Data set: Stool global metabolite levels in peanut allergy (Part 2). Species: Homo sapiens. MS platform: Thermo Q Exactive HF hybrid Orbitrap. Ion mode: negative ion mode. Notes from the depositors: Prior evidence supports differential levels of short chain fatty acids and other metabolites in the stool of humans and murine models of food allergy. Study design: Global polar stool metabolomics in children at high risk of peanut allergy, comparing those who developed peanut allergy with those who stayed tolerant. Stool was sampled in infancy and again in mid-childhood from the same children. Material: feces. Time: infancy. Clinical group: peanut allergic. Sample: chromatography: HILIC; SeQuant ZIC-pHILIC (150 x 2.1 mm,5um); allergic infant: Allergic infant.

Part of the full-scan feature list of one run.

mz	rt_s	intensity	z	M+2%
145.0135	371	2.5e5	-	-
105.0548	371	2.4e5	-	-
232.1187	371	1.8e5	-	-
401.1089	371	1.3e5	-	-
219.0506	371	1.0e5	-	-
110.9748	371	5.6e4	-	-
202.0713	371	4.6e4	-	-
125.0350	372	1.0e5	-	-
142.0613	372	6.9e4	-	-
279.0907	372	5.9e4	-	-
195.0327	374	2.5e5	-	-
218.0464	374	1.2e5	-	-
240.0510	374	6.6e4	-	-
151.0394	374	6.4e4	-	-
73.0347	374	4.2e4	-	-
349.0775	375	1.9e5	-	-
131.0706	375	1.4e5	-	-
288.1564	375	1.4e5	-	-
270.0440	375	1.1e5	-	-
130.0864	375	7.9e4	-	-
110.9750	375	6.8e4	-	-
186.0708	375	6.3e4	-	-
162.0222	375	5.7e4	-	-
123.9012	375	5.5e4	-	-
255.0987	375	5.4e4	-	-
134.0532	375	5.2e4	-	-
202.0720	375	4.6e4	-	-
487.1609	375	4.5e4	-	-
265.6460	375	4.1e4	-	-
315.1268	376	1.6e5	2	-
354.0909	376	7.1e4	-	-
142.0616	376	5.8e4	-	-
95.9792	376	5.7e4	-	-
405.1188	376	5.5e4	-	-
217.0350	376	5.4e4	-	-
147.0291	376	4.3e4	-	-
159.0292	378	1.8e5	-	-
230.0885	378	1.6e5	-	-
145.0499	378	1.4e5	-	-
240.0850	378	1.2e5	-	-
200.0561	378	1.2e5	-	-
113.0347	378	1.1e5	-	-
121.0281	378	9.5e4	-	-
463.1244	378	9.4e4	1	-
115.0755	378	8.7e4	-	-
205.0713	378	7.9e4	-	-
531.2965	378	6.9e4	-	-
222.0694	378	6.2e4	-	-
327.1086	378	4.7e4	-	-
574.2140	378	4.6e4	-	-
258.1457	379	2.3e5	-	-
103.0391	379	1.7e5	-	-
239.0193	379	5.9e4	-	-
372.2136	379	5.0e4	-	-
157.0137	379	4.8e4	-	-
199.0759	379	4.8e4	-	-
274.9867	380	2.5e5	-	-
275.0562	380	1.7e5	1	11
165.0300	380	1.6e5	-	-
141.0549	380	1.1e5	-	-
167.0014	380	1.0e5	-	-
251.1125	380	6.1e4	-	-
146.0814	380	6.0e4	-	-
315.1673	380	6.0e4	-	-
219.1000	380	5.1e4	-	-
384.0478	380	4.7e4	-	-
117.0184	380	4.5e4	-	-
295.0820	380	4.3e4	-	-
124.0396	380	4.2e4	-	-
269.1029	380	4.2e4	-	-
218.9965	380	4.1e4	-	-
256.2361	380	4.1e4	-	-
144.0295	381	2.6e5	-	-
163.0605	381	2.5e5	-	-
124.0065	381	2.0e5	-	-
316.1482	381	1.3e5	-	-
265.1440	381	1.2e5	-	-
243.0805	381	1.1e5	-	-
348.1296	381	8.1e4	-	-
123.9014	381	7.2e4	-	-
250.1045	381	6.8e4	-	-
114.9354	381	6.7e4	-	-
222.9912	381	6.2e4	-	-
300.3477	381	5.7e4	-	-
166.9567	381	5.7e4	-	-
537.1939	381	4.3e4	-	-
147.0971	381	4.2e4	-	-
160.0973	383	2.0e5	-	-
148.0689	383	1.7e5	-	-
218.0444	383	1.6e5	-	-
241.0714	383	1.6e5	1	-
333.0980	383	1.6e5	-	-
145.0501	383	1.4e5	-	-
131.0705	383	1.4e5	-	-
244.1299	383	1.1e5	-	-
218.1626	383	1.1e5	-	-
105.0549	383	8.4e4	-	-
87.0077	383	6.8e4	-	-
355.2274	383	5.8e4	-	-
185.0003	383	5.0e4	-	-
